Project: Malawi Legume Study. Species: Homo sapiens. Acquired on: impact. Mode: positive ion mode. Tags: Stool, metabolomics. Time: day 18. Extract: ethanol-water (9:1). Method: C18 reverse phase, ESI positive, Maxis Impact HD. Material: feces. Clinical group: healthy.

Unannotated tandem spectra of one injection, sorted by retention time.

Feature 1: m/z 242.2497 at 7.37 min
242.251	100
85.102	23
95.091	17
107.965	11
121.096	11
171.150	10
219.986	10

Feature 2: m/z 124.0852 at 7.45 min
124.088	100
83.062	10
115.964	3

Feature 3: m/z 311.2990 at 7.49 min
270.279	100
271.284	14
115.046	4
270.211	3
309.664	3
247.236	3
184.889	3
309.133	3

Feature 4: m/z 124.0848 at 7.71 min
124.087	100
74.914	2
83.062	2
116.972	2

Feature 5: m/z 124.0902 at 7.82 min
124.087	100
84.046	4
116.969	2
115.966	2
101.950	2

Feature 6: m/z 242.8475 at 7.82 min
210.925	100
153.037	81
153.092	72
226.172	56
85.101	53

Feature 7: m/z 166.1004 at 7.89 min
124.087	100
125.085	21
149.088	17
80.949	12
151.006	12
148.083	8

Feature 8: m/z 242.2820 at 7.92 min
242.280	100
184.887	14
85.103	13
175.036	6
177.002	6
227.089	5
169.140	5

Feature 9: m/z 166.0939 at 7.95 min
124.086	100
166.097	86
125.087	7
140.037	6
148.087	6
105.995	6
151.008	6
150.067	5

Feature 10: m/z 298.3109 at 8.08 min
298.308	100
184.887	17
169.126	7
162.090	6
85.100	6
97.067	6
125.132	5

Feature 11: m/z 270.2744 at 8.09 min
230.120	100
147.082	95
209.037	82
167.069	77

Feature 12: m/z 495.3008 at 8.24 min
495.301	100
184.891	4
137.060	4
174.028	3
158.995	3
377.755	3
133.966	3
184.070	3
195.099	3
493.209	3
480.495	3
324.957	3
379.268	3
493.402	2
259.092	2
182.888	2
224.923	2
269.293	2
189.081	2
467.807	2
475.331	2
377.258	2

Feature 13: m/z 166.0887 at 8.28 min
124.088	100
125.074	13
125.088	11
149.065	5

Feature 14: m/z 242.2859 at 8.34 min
178.958	100
162.098	68
140.961	65
184.887	55

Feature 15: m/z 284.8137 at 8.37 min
220.871	100
243.890	90
268.299	90
216.913	80
279.904	80
84.083	76
95.085	71
111.081	63
240.869	63
211.081	61
261.863	61
281.911	61
83.083	59
217.856	59
251.913	56
163.108	51
283.260	51
238.043	46
238.878	46
210.877	44
263.884	41

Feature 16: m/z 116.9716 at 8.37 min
74.939	100
94.947	82
116.971	62
76.933	49

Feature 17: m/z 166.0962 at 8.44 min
166.097	100
124.087	61
148.091	10
125.068	10
120.079	8
83.061	7
149.080	7
139.057	5
150.072	5
121.969	4
138.063	4

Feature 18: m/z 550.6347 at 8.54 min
550.631	100
298.341	6
547.352	3
185.110	3
184.891	3
117.091	2
252.874	2
347.175	2
402.751	2
280.907	2
447.874	2
299.302	2
524.411	2
99.061	2
319.200	2
385.748	2
80.948	2
253.181	2
297.265	2
547.502	2
282.278	2
430.094	2

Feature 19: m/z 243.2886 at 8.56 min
243.291	100
184.888	60
201.062	26
239.255	26
85.105	25
115.959	21
176.992	21
133.964	18

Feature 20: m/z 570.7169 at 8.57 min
570.724	100
117.092	18
568.574	14
305.848	11
118.093	11
414.769	10
560.912	10
527.387	9
569.050	9
185.104	9
155.933	9
447.706	8
285.819	8
536.298	8
566.662	8
175.134	8
217.084	8
231.060	8
365.334	8
244.163	7
246.192	7
553.975	7

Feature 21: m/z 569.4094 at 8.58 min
399.478	100
175.135	98
565.560	96
331.211	88
184.873	80
306.962	69
82.035	67
566.569	67
569.404	67
230.948	57
424.843	57
169.032	53
565.134	53
186.126	51
207.064	51
230.037	51
371.127	51
490.460	51
80.948	49
294.280	49
312.320	49
328.110	49

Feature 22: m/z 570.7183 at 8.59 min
570.719	100
545.357	8
233.177	7
113.064	6
350.808	6
498.665	6
568.566	6
554.900	6
262.098	5
81.073	5
285.815	5
256.158	5
553.429	5
568.618	5
168.037	4
248.159	4
221.136	4
267.177	4
153.115	4
226.945	4
250.247	4
284.817	4

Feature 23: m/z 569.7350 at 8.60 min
215.146	100
117.094	76
331.213	74
302.810	73
186.128	62
566.584	62
313.200	56
445.271	50
88.058	48
212.034	48
230.957	48
284.809	48
378.256	45
552.765	45
400.739	42
476.336	42
115.075	41
567.378	41
206.904	39
258.823	39
149.084	38
200.951	38

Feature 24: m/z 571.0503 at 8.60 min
571.054	100
117.089	7
273.185	6
184.890	5
244.164	5
233.191	4
400.728	4
273.695	3
449.549	3
569.066	3
267.130	3
82.072	3
213.117	2
300.031	2
190.001	2
190.900	2
215.145	2
81.033	2
364.251	2
380.248	2
442.302	2
568.295	2

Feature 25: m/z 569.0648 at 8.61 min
186.122	100
117.090	93
215.146	79
233.179	57
99.082	49
175.128	46
184.886	44
525.305	41
550.423	41
81.030	39
431.208	39
342.218	38
567.404	38
371.235	37
278.983	35
424.690	35
352.809	34
410.762	34
158.961	33
305.867	33
365.111	33
211.951	32

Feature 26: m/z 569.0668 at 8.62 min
215.141	100
117.092	96
352.796	77
248.162	51
140.065	41
186.123	37
81.028	34
329.191	31
563.709	31
567.006	31
302.163	29
342.178	29
566.573	28
267.089	27
311.318	27
226.855	25
340.060	25
564.599	25
157.014	23
528.843	23
566.644	23
191.905	22

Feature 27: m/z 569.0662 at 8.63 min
226.949	100
284.810	86
81.031	76
244.166	76
175.133	69
474.356	69
139.079	64
184.889	63
196.041	60
146.916	59
327.332	56
566.561	56
312.343	54
438.285	53
228.815	51
352.807	51
311.320	50
496.427	47
563.388	47
565.568	47
566.490	47
493.000	46

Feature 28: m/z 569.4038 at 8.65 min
186.125	100
352.797	38
273.186	34
81.032	29
184.887	28
175.132	27
226.957	24
291.222	24
567.862	24
371.242	23
525.342	23
505.930	22
157.117	22
310.329	22
312.328	22
271.129	21
331.015	21
402.155	21
567.312	21
232.070	20
247.833	20
283.281	20

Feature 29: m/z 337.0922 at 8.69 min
263.171	100
179.087	91
257.910	91
107.965	76
186.905	76
140.067	68
206.096	65
83.086	62
297.116	62
198.066	59
247.241	56
166.073	50

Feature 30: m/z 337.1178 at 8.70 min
169.033	100
318.127	97
335.228	87
168.038	75
273.130	75
277.156	69
279.132	66
152.002	63
203.000	63
282.105	59
96.090	56
135.966	56
251.237	56
170.153	53

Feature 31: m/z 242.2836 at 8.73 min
242.281	100
184.889	16
110.064	13
85.101	12
177.087	4
171.088	4

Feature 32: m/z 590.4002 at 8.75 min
590.399	100
587.551	76
588.550	38
117.090	11
186.123	11
352.800	7
81.033	6
215.143	5
424.730	5
175.133	4
554.904	4
99.080	4
407.922	4
234.185	4
267.182	3
233.177	3
273.178	3
480.813	3
588.895	3
182.898	3
184.881	3
244.162	3

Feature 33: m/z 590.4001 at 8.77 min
590.402	100
587.548	61
588.551	27
81.033	5
117.091	4
284.814	4
186.123	3
273.183	3
331.208	3
352.792	3
175.128	3
588.372	2
389.254	2
157.120	2
184.889	2
282.696	2
587.453	2
588.450	2
267.165	2
244.169	2
353.793	2
545.356	2

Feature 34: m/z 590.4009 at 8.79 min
590.401	100
587.548	77
588.552	37
248.164	6
273.185	4
117.092	4
306.210	3
588.756	3

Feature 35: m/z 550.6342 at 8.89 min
550.627	100
298.346	14
296.326	2
547.366	2
135.081	2
226.952	2
174.076	2
549.056	2
448.964	2
548.502	2
184.890	2
185.874	2
243.070	2
422.142	2
506.684	2
208.914	2
242.857	2
158.961	2
107.964	2
291.160	2
299.306	2
257.219	2

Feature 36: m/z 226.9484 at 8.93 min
90.978	100
158.963	32
161.978	17
145.950	14
117.978	12
163.964	8
157.980	7
179.960	7
143.960	6
152.005	6
127.975	5

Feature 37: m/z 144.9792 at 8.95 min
121.966	100
144.980	24
123.963	12
131.960	11
104.043	5

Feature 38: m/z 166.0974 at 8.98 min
166.098	100
124.087	51
84.046	6
125.076	5
148.093	5
126.093	4
149.064	4
107.064	3

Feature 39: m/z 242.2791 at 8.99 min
242.283	100
184.893	10
85.104	10
159.075	9
124.090	5
185.864	5
146.170	4

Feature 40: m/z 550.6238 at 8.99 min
550.629	100
298.346	9
548.382	3
299.349	3
90.975	3
384.740	3
548.339	3
296.330	2
233.025	2
384.768	2
80.949	2
424.039	2
429.701	2
510.290	2
257.978	2
285.815	2
547.478	2
533.503	1
190.972	1
191.032	1
221.179	1
264.995	1

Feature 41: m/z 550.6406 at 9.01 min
298.347	100
208.904	22
547.396	21
299.351	20
506.866	18
403.072	17
313.276	17
283.280	15
97.100	14
208.121	13
488.285	13
529.439	13
81.071	13
225.046	13
319.948	13
252.877	12
515.462	12
524.408	12
146.041	12
158.962	12
365.148	12
389.110	12

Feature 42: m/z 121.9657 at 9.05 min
121.966	100
108.060	15

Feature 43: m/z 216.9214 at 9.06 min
80.950	100
187.126	42
116.047	40
158.069	39
186.112	35
148.929	29
90.981	23
135.093	23
161.091	23
173.107	23
80.926	22
193.801	22
156.067	20

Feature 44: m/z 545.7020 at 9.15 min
545.698	100
234.149	57
252.872	52
342.728	52
211.040	51
298.334	49
296.326	48
148.012	46
152.007	44
335.903	43
429.279	39
90.980	33
319.222	33
215.164	32
279.127	32
296.902	32
321.907	32
466.539	32
122.932	30
536.434	30
120.044	29
299.113	29

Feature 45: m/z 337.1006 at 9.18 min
337.103	100
169.031	15
83.088	6
136.007	5
184.895	5
321.008	5
335.213	5
152.006	4
221.939	3
315.237	3

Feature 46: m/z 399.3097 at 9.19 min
399.310	100
184.887	12
123.039	9
284.809	8
158.965	8
190.898	8
337.106	6
226.939	6
285.814	5
162.999	5
302.821	5
312.129	4
343.234	4
397.420	4
396.950	4
90.977	4
397.177	4
111.082	3
331.139	3
357.982	3
397.323	3
138.902	3

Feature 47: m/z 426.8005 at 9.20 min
90.977	100
190.903	17
226.957	17
184.891	11
336.296	11
82.971	10
184.129	9
258.904	8
311.001	8
163.000	7
377.807	7
152.005	7
185.891	7
408.952	7
258.955	6
256.891	6
261.905	6
80.947	6
403.962	6
312.843	5
346.934	5
157.119	5

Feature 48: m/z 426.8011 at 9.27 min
90.978	100
408.377	15
310.831	13
184.889	13
208.913	11
258.893	11
190.901	10
409.389	10
203.046	9
284.803	9
185.896	8
80.948	7
242.847	7
252.854	7
425.215	7
242.296	7
168.039	6
243.282	6
269.139	6
162.994	5
295.114	5
385.971	5

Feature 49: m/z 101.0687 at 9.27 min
101.071	100
100.114	18
101.118	12
101.104	9

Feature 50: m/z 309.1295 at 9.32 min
309.130	100
172.981	10
239.892	10
270.285	9
88.997	9
242.849	7
169.012	7
235.092	7
306.862	6
273.914	6
307.182	6
184.886	5
80.949	5
247.239	5
240.971	4
287.111	4

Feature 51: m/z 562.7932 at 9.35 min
226.952	100
158.964	62
282.274	45
559.519	39
560.525	30
560.393	26
310.308	26
326.874	25
559.364	20
559.394	20
169.034	19
227.960	18
352.810	17
90.974	15
299.309	11
311.323	11
295.890	11
326.992	10
348.921	10
228.924	10
264.265	10
365.142	9

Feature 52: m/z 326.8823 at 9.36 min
90.978	100
158.964	75
190.901	8
190.024	7
208.914	7
286.285	7
90.945	6
241.133	6
243.881	6
104.011	6
190.968	6
176.987	5
259.002	5
108.984	5
189.021	5
210.883	5
245.866	5
257.962	5
220.876	4
230.860	4
249.143	4
261.885	4

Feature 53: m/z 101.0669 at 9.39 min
83.085	100
98.007	37

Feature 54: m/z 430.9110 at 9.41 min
226.950	100
429.292	37
428.309	19
169.034	15
158.964	9
428.240	9
346.995	8
80.954	8
315.974	8
360.184	7
90.974	7
243.040	6
284.807	6
429.381	6
292.087	6
228.030	6
316.954	6
367.051	6
87.978	5
109.102	5
294.106	5
165.090	5

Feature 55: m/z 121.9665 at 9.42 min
121.967	100
107.063	10
93.055	7

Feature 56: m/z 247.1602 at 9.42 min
124.087	100
148.084	19
165.114	14
125.092	10
178.007	10
153.143	7
186.897	7
90.977	6
190.097	6
141.983	6
187.096	6
80.950	6
188.992	5

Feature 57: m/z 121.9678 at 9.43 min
121.967	100
95.062	15
92.048	7

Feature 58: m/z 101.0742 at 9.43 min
101.072	100
84.088	4
98.006	3
83.087	3

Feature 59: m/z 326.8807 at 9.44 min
90.977	100
158.963	54
158.934	7
279.900	7
325.154	5
305.986	4
190.015	4
161.132	4
302.817	4
243.886	4
263.892	4
104.010	4
148.049	4
90.932	3
159.965	3
184.896	3
161.016	3
213.015	3

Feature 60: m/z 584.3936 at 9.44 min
584.402	100
582.378	90
371.247	30
416.766	28
226.950	26
390.873	24
184.894	22
101.064	21
195.969	21
218.968	20
582.872	19
582.320	18
111.081	18
146.913	17
369.151	17
383.062	17
255.927	17
302.825	17
504.988	17
581.312	17
329.096	16
184.870	16

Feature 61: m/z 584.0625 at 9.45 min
584.060	100
582.373	60
190.906	24
235.164	22
82.948	17
282.283	16
80.949	15
494.894	14
248.861	14
206.134	13
216.065	12
263.955	12
498.966	12
184.885	12
193.149	12
293.198	12
418.960	12
310.321	11
315.008	11
293.930	11
117.097	10
284.792	10

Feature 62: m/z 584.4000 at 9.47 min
584.398	100
582.370	64
582.859	36
80.949	22
158.965	14
252.880	10
215.146	10
284.814	9
563.562	9
515.315	8
310.833	7
195.971	7
581.053	7
581.373	7
242.161	7
581.402	7
312.874	7
368.947	7
133.098	6
331.223	6
120.988	6
99.080	6

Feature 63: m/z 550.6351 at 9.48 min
550.630	100
298.349	7
216.918	3
80.948	3
293.139	2
243.942	2
294.946	2
158.134	2
224.867	2
548.612	2
281.931	2
299.359	1
506.091	1
158.962	1
109.103	1
190.906	1
296.345	1
211.038	1
297.965	1
137.053	1
316.856	1
384.894	1
